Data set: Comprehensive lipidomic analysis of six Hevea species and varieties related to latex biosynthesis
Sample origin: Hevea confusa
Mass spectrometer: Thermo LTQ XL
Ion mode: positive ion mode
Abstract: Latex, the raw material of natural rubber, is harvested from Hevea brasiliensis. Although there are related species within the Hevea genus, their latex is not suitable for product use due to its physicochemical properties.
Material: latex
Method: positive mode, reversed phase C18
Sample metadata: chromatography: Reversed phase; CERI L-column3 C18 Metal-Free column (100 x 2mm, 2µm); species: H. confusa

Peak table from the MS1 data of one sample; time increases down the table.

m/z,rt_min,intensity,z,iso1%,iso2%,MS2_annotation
1383.9,29.11,1.6e4,-,-,-,
936.9,29.11,1.4e4,1,58,-,
1545.4,29.11,1.3e4,-,-,-,
1447.4,29.11,1.2e4,-,-,-,
341.1,29.11,9.3e3,-,-,-,
1386.4,29.11,9.0e3,-,-,-,
1006.9,29.17,1.4e5,1,79,19,
1034.9,29.17,5.3e4,1,81,30,
1315.4,29.17,4.6e4,1,66,-,
1314.9,29.17,3.9e4,-,-,-,
1033.9,29.17,3.7e4,-,-,-,
1032.9,29.17,3.5e4,-,-,-,
1483.4,29.17,2.2e4,-,-,-,
1421.9,29.17,2.0e4,-,-,-,
1582.4,29.17,2.0e4,-,-,-,
1384.4,29.17,1.8e4,-,-,-,
1582.0,29.17,1.7e4,-,-,-,
1421.4,29.17,1.6e4,-,-,-,
1393.2,29.17,1.6e4,-,-,-,
762.3,29.17,1.2e4,-,-,-,
1352.4,29.24,5.5e4,1,80,-,
1352.9,29.24,5.5e4,1,45,-,
1351.4,29.24,3.1e4,-,-,-,
1557.4,29.24,2.9e4,1,75,-,
884.3,29.24,2.0e4,1,37,-,
1459.4,29.24,2.0e4,-,-,-,
1519.4,29.24,1.9e4,1,104,-,
1519.9,29.24,1.9e4,1,123,-,
1457.9,29.24,1.8e4,1,100,-,
1556.9,29.24,1.6e4,1,136,-,
1556.4,29.24,1.4e4,-,-,-,
808.2,29.24,1.3e4,-,-,-,
745.3,29.24,1.2e4,-,-,-,
1388.9,29.31,5.2e4,1,89,-,
1391.4,29.31,2.5e4,-,-,-,
1495.9,29.31,2.2e4,1,60,-,
1495.4,29.31,1.9e4,-,-,-,
1593.5,29.31,1.4e4,-,-,-,
1080.3,29.31,1.4e4,-,-,-,
928.2,29.31,1.1e4,-,-,-,
1426.4,29.37,6.6e4,1,79,-,
1425.9,29.37,6.3e4,1,94,-,
1003.3,29.37,4.4e4,-,-,-,
1432.3,29.37,2.9e4,1,82,-,
1531.9,29.37,2.1e4,1,127,-,
1594.0,29.37,1.9e4,1,99,-,
1532.4,29.37,1.4e4,-,-,-,
1424.4,29.37,9.7e3,-,-,-,
1464.4,29.44,7.6e4,-,-,-,
1462.9,29.44,6.2e4,1,105,-,
1462.4,29.44,4.2e4,-,-,-,
1569.4,29.44,2.6e4,-,-,-,
715.2,29.44,2.2e4,1,58,-,C32H35BrF3N8O3+
1063.0,29.44,1.7e4,-,-,-,
1011.5,29.44,1.3e4,-,-,-,
1571.5,29.44,8.8e3,-,-,-,
1500.4,29.51,6.7e4,-,-,-,
1499.9,29.51,4.7e4,1,148,-,
1502.4,29.51,4.4e4,-,-,-,
1499.4,29.51,3.6e4,-,-,-,
1129.9,29.51,9.9e3,-,-,-,
1537.4,29.58,8.1e4,1,102,-,
1536.9,29.58,6.3e4,1,128,-,
807.2,29.58,2.5e4,-,-,-,
1535.9,29.58,2.0e4,-,-,-,
1574.4,29.64,7.1e4,1,81,-,
1574.9,29.64,6.6e4,1,77,-,
1573.4,29.64,3.6e4,-,-,-,
1572.9,29.64,1.7e4,-,-,-,
975.3,29.64,1.2e4,1,67,-,
223.0,29.64,8.8e3,-,-,-,
792.2,29.78,2.1e4,-,-,-,
1079.3,29.84,1.8e4,-,-,-,
698.2,29.91,8.6e3,-,-,-,
1249.2,29.98,1.2e4,-,-,-,
1568.4,30.05,9.7e3,-,-,-,
745.3,30.18,8.4e3,-,-,-,
1258.6,31.22,8.6e3,-,-,-,
519.2,31.23,1.1e4,-,-,-,
663.5,31.35,1.2e4,1,55,-,
404.8,31.40,1.7e4,-,-,-,
379.0,31.45,2.0e4,-,-,-,
468.8,31.46,1.1e5,1,10,4,
408.8,31.46,4.7e4,-,-,-,
513.8,31.46,4.4e4,-,-,-,
573.9,31.46,2.8e4,-,-,-,
481.9,31.46,2.3e4,-,-,-,
466.8,31.46,2.0e4,1,34,-,
359.8,31.46,1.9e4,1,33,-,
449.8,31.46,1.8e4,-,-,-,
393.1,31.46,1.2e4,-,-,-,
330.8,31.46,1.0e4,-,-,-,
406.8,31.46,9.5e3,-,-,-,
494.8,31.46,8.5e3,-,-,-,
423.8,31.46,8.5e3,-,-,-,
588.0,31.46,8.2e3,-,-,-,
468.8,31.63,4.1e4,-,-,-,
408.8,31.63,1.7e4,-,-,-,
379.0,31.63,1.2e4,-,-,-,
481.9,31.63,9.0e3,-,-,-,
573.9,31.73,9.1e3,-,-,-,
513.8,31.76,1.4e4,-,-,-,
